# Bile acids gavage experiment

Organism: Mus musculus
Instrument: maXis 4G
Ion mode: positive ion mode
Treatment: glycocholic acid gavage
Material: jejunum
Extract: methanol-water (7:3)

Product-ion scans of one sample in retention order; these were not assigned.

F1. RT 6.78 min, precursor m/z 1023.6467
544.3356:999 496.3369:690 522.3528:681 523.3557:678 497.3434:541 184.0741:394 337.2716:340 524.3571:288 518.3216:268 510.3543:264

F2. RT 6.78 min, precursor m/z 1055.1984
539.3166:999 544.3342:624 540.3224:338 522.3527:242 355.2800:200 545.3383:121 356.2845:114 263.2376:86 523.3559:84 480.3070:76

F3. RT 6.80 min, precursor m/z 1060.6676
544.3345:999 545.3402:303 104.1114:103 485.2587:58 539.3190:57 546.3431:57 540.3281:43 522.3506:42 523.3611:40

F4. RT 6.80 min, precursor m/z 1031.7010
522.3536:999 518.3166:334 523.3552:302 510.3531:267 184.0744:148 1031.7087:120 104.1113:110 544.3356:105 519.3223:85 511.3576:67

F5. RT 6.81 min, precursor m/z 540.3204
485.2613:999 104.1114:493 540.3177:372 146.9829:324 184.0739:265 339.2874:212 240.1021:58 504.3393:44 339.2209:36 475.2100:35

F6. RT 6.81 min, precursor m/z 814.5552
518.3190:999 104.1111:464 459.2458:366 519.3229:240 544.3376:160 184.0735:151 460.2497:75 485.2625:40 520.3224:38 519.2681:32

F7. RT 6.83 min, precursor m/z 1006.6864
496.3365:999 522.3519:651 523.3542:363 544.3381:323 510.3522:268 497.3393:198 184.0737:171 104.1114:154 524.3608:115 480.3064:100

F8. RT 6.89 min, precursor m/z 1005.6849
496.3373:999 510.3523:980 522.3525:495 511.3595:368 1005.6898:349 497.3380:343 184.0744:300 104.1125:272 532.3332:168 508.3756:124

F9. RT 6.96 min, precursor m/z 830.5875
532.3365:999 473.2631:470 104.1110:465 533.3347:301 474.2649:118 530.3516:97 529.2411:78 507.2542:77 471.2886:61 184.0734:58

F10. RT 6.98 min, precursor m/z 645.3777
341.3024:999 188.0921:472 342.3068:334 560.3314:237 542.3206:145 152.0724:103 220.0367:99 122.0632:92 294.0737:91 206.1015:90

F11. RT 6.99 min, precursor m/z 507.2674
184.0747:999 104.1113:282 195.0053:204 313.2725:117 176.9945:109 507.2672:79 337.2713:63 125.0025:53 327.2874:52 269.0350:47

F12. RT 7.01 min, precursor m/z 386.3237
85.0341:999 386.3278:255 144.1039:146 327.2544:139 145.1059:83 121.1016:75 135.1141:53 190.9632:50 79.0591:45 123.0466:41

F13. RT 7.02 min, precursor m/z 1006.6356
522.3513:999 523.3616:294 184.0744:124 524.3641:119 518.3179:115 313.2690:103 341.2950:96 496.3347:92 510.3521:75 558.3421:74

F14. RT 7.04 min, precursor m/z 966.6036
341.3026:999 482.3207:274 342.3066:261 483.3258:68 343.3081:32

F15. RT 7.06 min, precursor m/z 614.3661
341.3039:999 158.0834:635 176.0935:356 342.3084:225 140.0715:216 462.2647:197 220.0367:157 560.3318:132 122.0619:101 542.3139:92

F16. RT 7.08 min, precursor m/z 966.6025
341.3027:999 482.3205:357 342.3068:233 483.3285:87 313.2710:55 343.3117:43 558.3441:31 546.3519:30

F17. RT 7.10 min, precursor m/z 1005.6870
524.3688:999 184.0739:696 525.3705:270 526.3730:54 185.0778:38 546.3505:33

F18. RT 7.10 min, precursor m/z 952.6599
546.3491:999 547.3573:277 184.0733:137 548.3542:115 487.2748:113 424.3432:112 524.3655:82 488.2810:77 425.3338:51 146.9822:34

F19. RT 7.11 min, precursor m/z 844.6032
546.3491:999 547.3533:306 487.2799:272 146.9827:130 488.2829:75 548.3588:74 489.2883:49 341.3044:39 184.0786:36

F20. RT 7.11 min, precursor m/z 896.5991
546.3495:999 184.0751:287 487.2771:259 547.3501:166 341.3098:125 524.3724:91 488.2793:81 133.0935:59 342.3111:47 548.3427:44

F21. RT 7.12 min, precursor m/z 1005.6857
524.3687:999 184.0744:486 525.3723:273 526.3712:46 185.0773:33

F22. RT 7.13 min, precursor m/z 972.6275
184.0748:999 524.3692:772 525.3712:214 482.3230:104 496.3375:75 185.0735:59 546.3536:50 341.3006:49 464.3078:38 342.3043:37

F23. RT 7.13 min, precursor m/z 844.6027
546.3497:999 547.3560:305 487.2763:295 488.2819:149 146.9826:80 548.3567:75 341.3046:70 482.3192:45 184.0739:43 546.2731:34

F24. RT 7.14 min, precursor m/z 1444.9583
482.3221:999 483.3262:237 963.6401:232 964.6428:127 484.3286:36 965.6464:35

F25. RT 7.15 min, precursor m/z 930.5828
482.3227:999 341.3047:730 184.0754:294 464.3123:261 524.3744:216 483.3263:209 342.3121:145 525.3691:114 421.2716:64 198.0509:52

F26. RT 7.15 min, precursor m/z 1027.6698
546.3508:999 547.3483:256 548.3699:118 482.3181:80 524.3650:77 341.2970:42 487.2761:41 483.3239:35 549.3578:31

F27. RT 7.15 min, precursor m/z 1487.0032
524.3693:999 525.3727:300 482.3225:105 184.0756:39 1005.6862:38 526.3761:33 483.3318:31

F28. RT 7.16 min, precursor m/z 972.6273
184.0749:999 482.3221:843 524.3694:813 504.3040:716 341.3050:335 505.3084:259 483.3260:246 525.3694:179 464.3165:174 496.3408:150

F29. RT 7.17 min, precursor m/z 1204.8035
482.3222:999 963.6388:388 483.3251:272 964.6454:213 965.6425:52 484.3275:45 464.3096:30

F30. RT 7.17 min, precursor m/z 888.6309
482.3220:999 341.3023:539 464.3127:231 483.3253:209 342.3091:107 484.3283:67 465.3156:61 216.0652:58 421.2670:55 310.3065:35

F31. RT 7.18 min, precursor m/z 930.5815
482.3235:999 341.3034:726 184.0752:641 524.3692:570 464.3103:319 483.3254:243 525.3716:152 342.3086:117 421.2699:97 216.0640:78

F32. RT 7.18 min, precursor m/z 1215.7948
482.3204:999 504.3008:577 483.3244:305 985.6248:275 963.6507:230 505.3047:131 964.6478:121 986.6259:85 987.6282:71 484.3210:55

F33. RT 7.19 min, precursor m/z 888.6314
482.3196:999 341.3029:500 483.3267:260 464.3130:219 342.3138:91 421.2723:52 546.3483:47 465.3151:42 216.0622:33 310.3066:31

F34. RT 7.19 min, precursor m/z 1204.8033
482.3213:999 483.3235:289 963.6391:255 964.6406:121 965.6367:65 484.3272:61 546.3735:36 464.3100:32 524.3694:32 546.3464:31

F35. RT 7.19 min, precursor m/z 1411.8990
482.3212:999 483.3217:226 963.6352:103 524.3645:53 484.3221:38 464.3091:33 964.6308:32

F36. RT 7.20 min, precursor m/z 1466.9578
524.3689:999 525.3610:233 482.3186:218 504.3069:178 963.6159:124 1047.7704:92 483.3163:59 526.3562:53 627.4741:52 964.6235:51

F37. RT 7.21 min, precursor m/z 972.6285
524.3691:999 525.3718:263 184.0753:142 104.1113:73 526.3760:48 506.3575:31

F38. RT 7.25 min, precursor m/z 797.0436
546.3514:999 524.3702:940 525.3737:273 547.3558:270 104.1116:126 487.2807:86 548.3545:59 184.0746:46 526.3792:44

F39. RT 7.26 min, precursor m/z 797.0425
546.3519:999 524.3693:885 525.3721:294 547.3545:283 104.1116:147 487.2802:79 184.0770:50 548.3591:49 526.3728:40

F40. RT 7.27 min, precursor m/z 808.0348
546.3527:999 104.1111:344 547.3599:229 524.3681:121 487.2780:98 184.0750:64 105.1149:47 548.3655:46 488.2957:31

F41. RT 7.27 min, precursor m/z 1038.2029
524.3709:999 546.3527:991 525.3787:454 547.3579:199 526.3739:164 104.1128:65 1027.6782:64 548.3668:46 524.3021:40

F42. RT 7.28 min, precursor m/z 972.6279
524.3688:999 525.3726:255 184.0745:126 104.1113:84 526.3747:45

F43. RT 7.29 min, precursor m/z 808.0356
546.3514:999 547.3522:367 104.1119:138 184.0749:76 487.2817:71 524.3683:53 105.1088:32

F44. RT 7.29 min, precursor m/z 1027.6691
546.3503:999 524.3675:831 547.3533:287 525.3698:210 184.0738:80 548.3565:58 104.1124:56 526.3782:53 487.2773:40

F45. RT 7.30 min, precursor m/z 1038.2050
524.3697:999 546.3469:662 525.3743:571 547.3500:120 526.3674:109 548.3538:52 104.1127:48 524.3061:40 1035.7100:35 508.3381:31

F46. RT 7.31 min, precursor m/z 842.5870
546.3506:999 104.1111:344 547.3570:299 487.2775:297 488.2785:95 548.3616:46

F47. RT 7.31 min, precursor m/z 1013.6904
546.3499:999 524.3642:311 547.3552:268 104.1111:166 525.3735:146 548.2981:68 487.2773:61 550.3751:55 342.2996:50 548.3434:47

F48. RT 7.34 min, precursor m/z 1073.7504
550.3849:999 524.3688:520 546.3503:519 551.3871:291 1073.7512:235 547.3559:212 525.3750:155 104.1109:138 548.2924:119 184.0757:86

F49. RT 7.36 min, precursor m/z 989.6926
524.3682:999 466.3260:525 525.3716:306 467.3284:137 526.3124:64 341.2999:53 184.0753:48 468.3385:38 526.3723:36 546.3484:31

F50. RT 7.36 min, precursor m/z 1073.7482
550.3832:999 546.3535:788 524.3705:413 466.3264:364 548.2920:317 551.3896:268 547.3527:225 104.1114:109 525.3705:92 467.3301:82

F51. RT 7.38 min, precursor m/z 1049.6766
524.3688:999 526.3106:524 525.3716:280 341.3031:191 508.3001:121 527.3156:112 421.2693:87 342.3061:49 526.3734:39 106.0537:37

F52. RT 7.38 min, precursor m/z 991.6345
524.3678:999 466.3259:890 525.3715:304 467.3300:244 468.3404:189 526.3118:154 341.3040:113 184.0746:89 546.3493:87 526.3694:63

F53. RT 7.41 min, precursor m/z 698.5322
346.2695:999 347.2731:221 375.2479:206 376.2506:39

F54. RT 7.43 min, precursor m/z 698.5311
346.2697:999 347.2722:232 375.2480:216 376.2494:53

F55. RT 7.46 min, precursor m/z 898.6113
546.3519:999 548.2958:347 547.3555:286 487.2744:169 104.1089:143 549.2972:66 548.3552:64 341.3050:39

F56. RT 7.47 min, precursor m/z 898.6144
546.3539:999 548.2944:356 547.3559:301 487.2821:254 104.1113:252 488.2783:75 549.3023:67 548.3488:66 341.3029:50

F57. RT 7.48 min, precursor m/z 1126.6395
526.3088:999 524.3673:640 341.3037:382 527.3156:261 508.2998:248 525.3752:217 421.2709:159 422.2775:108 509.2978:104 546.3472:58

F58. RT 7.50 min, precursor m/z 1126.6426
526.3120:999 524.3659:843 508.3017:325 341.3044:319 421.2726:187 525.3666:172 527.3159:162 104.1096:97 342.3039:92 528.3171:83

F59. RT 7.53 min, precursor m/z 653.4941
325.2334:999 351.2487:804 326.2339:180 352.2483:143 353.2607:35 322.2395:34

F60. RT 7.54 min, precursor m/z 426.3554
85.0341:999 426.3551:589 144.1031:440 165.0916:298 113.0043:114 169.0277:85 121.1036:81 367.2831:80 313.2714:79 265.2514:69

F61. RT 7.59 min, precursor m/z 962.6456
538.3868:999 539.3873:276 184.0748:195 104.1128:79 341.3044:71 518.3177:47 520.3710:43 524.3734:38 502.2555:33 540.3895:33

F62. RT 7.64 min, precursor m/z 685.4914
353.2535:999 352.2511:973 351.2483:482 354.2596:348 385.1898:314 237.2208:303 329.2668:120 386.1883:116 311.2548:102 387.1834:94

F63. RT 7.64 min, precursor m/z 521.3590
184.0748:999 104.1120:292 385.1876:54 506.3602:50 185.0767:39 387.1815:32 237.2190:31

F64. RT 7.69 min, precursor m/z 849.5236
447.2460:999 169.0273:379 313.2729:338 407.2515:244 448.2526:155 314.2738:110 449.2488:76 425.2591:60 233.1110:58 170.0310:53

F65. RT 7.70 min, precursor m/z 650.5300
322.2707:999 321.2392:856 351.2501:514 319.2192:189 184.0755:183 323.2728:149 193.1624:93 184.0469:89 425.2593:81 93.0745:76

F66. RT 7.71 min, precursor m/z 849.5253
447.2468:999 448.2486:167 313.2697:158 169.0267:130 407.2547:66 445.3036:41 425.2706:37 449.2403:35

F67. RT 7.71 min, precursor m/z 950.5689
548.2955:999 341.3016:620 546.3425:340 524.3717:309 526.3071:257 549.3105:251 425.2639:221 525.3699:202 421.2780:154 623.3253:153

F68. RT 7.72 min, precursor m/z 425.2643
425.2637:999 113.0041:437 313.2738:220 169.0284:207 85.0344:80 91.0589:56 170.0305:52 145.1017:42 123.1208:37 144.1016:35

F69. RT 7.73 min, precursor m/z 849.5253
447.2459:999 448.2492:246 169.0276:158 425.2633:149 313.2736:94 407.2551:64 426.2675:50 134.9823:43 449.2463:35 337.2758:32

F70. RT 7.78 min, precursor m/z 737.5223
378.2671:999 379.2712:831 377.2650:604 383.2415:215 380.2721:208 383.7455:194 263.2356:150 384.2422:102 411.2024:98 384.7445:64

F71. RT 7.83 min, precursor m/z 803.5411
447.2479:999 184.0743:228 169.0278:217 425.2654:173 448.2529:173 377.2623:151 426.2682:129 378.2706:70 404.1974:65 313.2739:64

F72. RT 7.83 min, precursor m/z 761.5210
184.0744:999 337.2702:839 402.2679:468 403.2709:458 401.2667:210 185.0800:161 379.2702:155 263.2378:125 378.2642:109 404.2778:106

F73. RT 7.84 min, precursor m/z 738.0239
378.2665:999 379.2689:881 263.2355:621 411.2035:525 380.2760:478 377.2649:432 413.1985:246 245.2258:217 337.2722:199 412.2050:181

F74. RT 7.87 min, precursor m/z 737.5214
378.2677:999 379.2711:770 377.2650:553 380.2730:250 263.2343:233 411.2031:222 337.2697:132 245.2262:102 413.2002:86 184.0745:69

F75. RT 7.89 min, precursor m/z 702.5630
348.2852:999 377.2638:518 349.2884:238 347.1946:152 378.2668:134 184.0743:60 348.1982:58

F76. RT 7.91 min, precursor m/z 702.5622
348.2851:999 377.2648:505 349.2890:192 347.1933:124 378.2684:109 184.0764:64 350.2935:33

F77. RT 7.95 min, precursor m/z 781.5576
427.2784:999 428.2827:267 377.2636:164 429.2848:49 184.0750:45 313.2719:42 425.2621:41 378.2644:35 169.0280:35

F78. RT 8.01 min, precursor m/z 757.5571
377.2651:999 403.2794:836 184.0744:360 401.2632:343 378.2691:226 404.2834:195 402.2675:81

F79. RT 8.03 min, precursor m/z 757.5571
377.2633:999 184.0737:721 403.2806:610 401.2631:532 378.2692:176 404.2801:162 402.2665:158 379.2661:49

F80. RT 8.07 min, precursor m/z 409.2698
113.0033:999 169.0276:552 133.0329:185 104.0555:151 143.0862:81 185.0131:77 155.0150:68 131.0139:67 222.9552:58 112.9806:52

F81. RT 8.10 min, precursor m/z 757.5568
403.2807:999 377.2647:493 404.2842:238 184.0741:200 378.2700:91 405.2850:36

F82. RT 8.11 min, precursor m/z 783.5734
403.2794:999 184.0745:446 404.2854:238 431.2497:50 405.2848:44 401.2690:35 427.2837:33

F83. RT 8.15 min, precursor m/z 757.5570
403.2791:999 184.0739:666 377.2636:513 404.2847:233 378.2682:132 431.2490:54 401.2642:41 405.2936:35 185.0776:32

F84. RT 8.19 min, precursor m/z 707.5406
377.2635:999 378.2676:242 353.2655:114 379.2722:43

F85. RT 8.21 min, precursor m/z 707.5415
377.2640:999 353.2635:553 379.2797:373 378.2685:259 380.2828:72 354.2674:71 373.2065:54 374.2164:37

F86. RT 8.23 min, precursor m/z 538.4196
184.0753:999 104.1112:898 125.0021:262 538.4230:178 209.0789:75 184.0444:75 86.1002:73 208.9898:65 186.0800:60 79.0607:53

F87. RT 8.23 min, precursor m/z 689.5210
355.2698:999 354.2657:948 353.2638:710 356.2744:553 313.2684:155 333.2373:87 335.2529:57 239.2368:56 334.2328:50 133.0896:49

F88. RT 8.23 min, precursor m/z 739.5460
379.2794:999 169.0272:690 380.2832:662 113.0031:221 381.2859:151 187.0375:122 409.2657:65 297.2724:38

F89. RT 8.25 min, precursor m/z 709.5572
353.2640:999 379.2797:776 354.2677:201 380.2834:183

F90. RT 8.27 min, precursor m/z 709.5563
353.2639:999 379.2794:826 354.2678:219 380.2829:191

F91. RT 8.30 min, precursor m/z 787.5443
184.0739:999 431.2517:444 166.0884:137 432.2546:105 433.2613:75 185.0783:54 429.2923:45 339.2886:42

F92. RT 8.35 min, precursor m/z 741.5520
380.2842:999 381.2863:749 379.2805:546 382.2894:196 413.2176:73 265.2528:63 385.2594:47 339.2871:34

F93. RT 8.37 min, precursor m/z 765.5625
169.0276:999 113.0032:356 184.0734:319 409.2697:179 187.0390:159 297.2756:95 355.2667:89 410.2696:68 185.0768:66 339.2892:51

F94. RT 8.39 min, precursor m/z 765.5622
169.0284:999 184.0748:410 113.0040:252 187.0361:179 409.2688:143 339.2819:71 297.2711:53 221.2264:44 239.2314:43 170.0303:37

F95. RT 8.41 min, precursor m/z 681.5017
325.2113:999 326.2099:241 323.1417:112 379.2802:110 325.1681:60 228.1571:47 265.2473:43 322.2265:36 216.1509:36 311.0788:33

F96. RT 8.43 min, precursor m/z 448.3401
136.0777:999 165.0563:489 137.0804:211 91.0592:160 123.0465:109 182.0825:105 81.0764:95 119.0510:94 147.0486:83 113.0048:61

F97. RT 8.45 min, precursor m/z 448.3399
136.0784:999 182.0808:318 165.0563:309 123.0462:188 119.0516:85 169.0278:77 183.0910:73 147.0445:65 113.0035:58 120.0539:46

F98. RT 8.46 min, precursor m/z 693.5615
337.2710:999 379.2805:728 338.2765:203 380.2833:186 334.2390:130 337.2367:112 184.0754:79 337.1661:72 335.1436:71 333.2418:67

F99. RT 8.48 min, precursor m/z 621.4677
621.4671:999 337.2333:725 338.2331:232 307.2241:165 197.0804:106 349.2801:87 540.0159:86 173.1128:85 331.9444:79 619.4433:78

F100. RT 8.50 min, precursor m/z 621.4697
621.4659:999 337.2318:817 540.0052:417 393.9473:133 283.0135:132 413.9736:132 332.1942:128 558.0360:128 180.9776:125 355.1673:125

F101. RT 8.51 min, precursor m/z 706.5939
379.2794:999 350.2993:432 353.2622:293 349.2088:231 351.3060:98 184.0763:81 350.2151:76 354.2657:66 380.2834:57 348.2507:35

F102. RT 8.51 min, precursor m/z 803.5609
184.0746:999 379.2786:470 380.2750:105 447.2417:101 185.0767:89 182.0818:84 177.1134:70 133.0876:60 451.3246:56 169.0326:54

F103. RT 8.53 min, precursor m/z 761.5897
184.0743:999 405.2959:513 379.2802:153 406.2978:137 185.0784:60 407.3132:32

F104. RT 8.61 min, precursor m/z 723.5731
184.0750:999 379.2756:256 367.2752:147 380.2842:139 365.1695:88 351.2235:63 185.0757:52 367.2326:47 86.1048:46 94.0799:42

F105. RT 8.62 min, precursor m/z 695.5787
379.2800:999 339.2859:993 380.2865:271 340.2878:243 381.2871:70 336.2603:65 335.2515:56 339.2228:45 337.1737:37 147.1042:34

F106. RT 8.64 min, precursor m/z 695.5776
339.2852:999 379.2809:964 380.2823:396 340.2870:179 335.2539:66 381.2847:48 184.0728:45 336.2565:37

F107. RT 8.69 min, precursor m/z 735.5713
184.0743:999 379.2793:657 380.2807:209 185.0788:98 377.2633:53

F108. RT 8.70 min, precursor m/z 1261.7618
366.1382:999 204.0857:243 367.1418:200

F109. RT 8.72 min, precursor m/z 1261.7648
366.1384:999 204.0871:161 367.1396:129 186.0775:33 368.1405:32

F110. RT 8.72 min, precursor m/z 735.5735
184.0746:999 379.2799:902 380.2852:205 185.0779:71 377.2658:61 381.2857:47

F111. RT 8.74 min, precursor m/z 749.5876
393.2948:999 379.2805:943 184.0741:553 394.2982:253 380.2851:228 497.2605:122 377.2625:121 474.2956:120 395.3040:63 381.2817:50

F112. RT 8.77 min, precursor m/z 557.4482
301.2098:999 302.2138:132 225.0443:93 355.0755:58 158.0282:53 224.0603:51 342.2401:51 117.0782:48 201.1111:46 301.0578:44

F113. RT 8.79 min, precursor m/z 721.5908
365.2981:999 184.0735:917 379.2805:442 366.3055:218 380.2784:158 363.2853:107 377.2477:88 185.0777:74 378.2514:66 719.4694:38

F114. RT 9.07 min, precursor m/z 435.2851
216.1381:999 375.2029:718 231.1472:529 188.1076:500 203.1166:370 169.0260:306 377.2159:286 217.1392:284 113.0032:223 376.2101:193

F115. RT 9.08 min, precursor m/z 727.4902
385.2318:999 184.0739:819 386.2347:230 365.2419:120 387.2373:38 185.0759:38 366.2487:30

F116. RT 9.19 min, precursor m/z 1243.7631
366.1379:999 204.0872:237 367.1385:152 205.0903:81 368.1457:65 270.9792:33

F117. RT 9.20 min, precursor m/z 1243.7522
366.1383:999 204.0896:174 367.1418:137 186.0771:61 368.1418:53

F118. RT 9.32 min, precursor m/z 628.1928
355.0694:999 223.0653:723 299.0594:673 359.0200:354 356.0720:270 371.0960:269 224.0674:226 357.0602:212 225.0421:195 285.0134:195
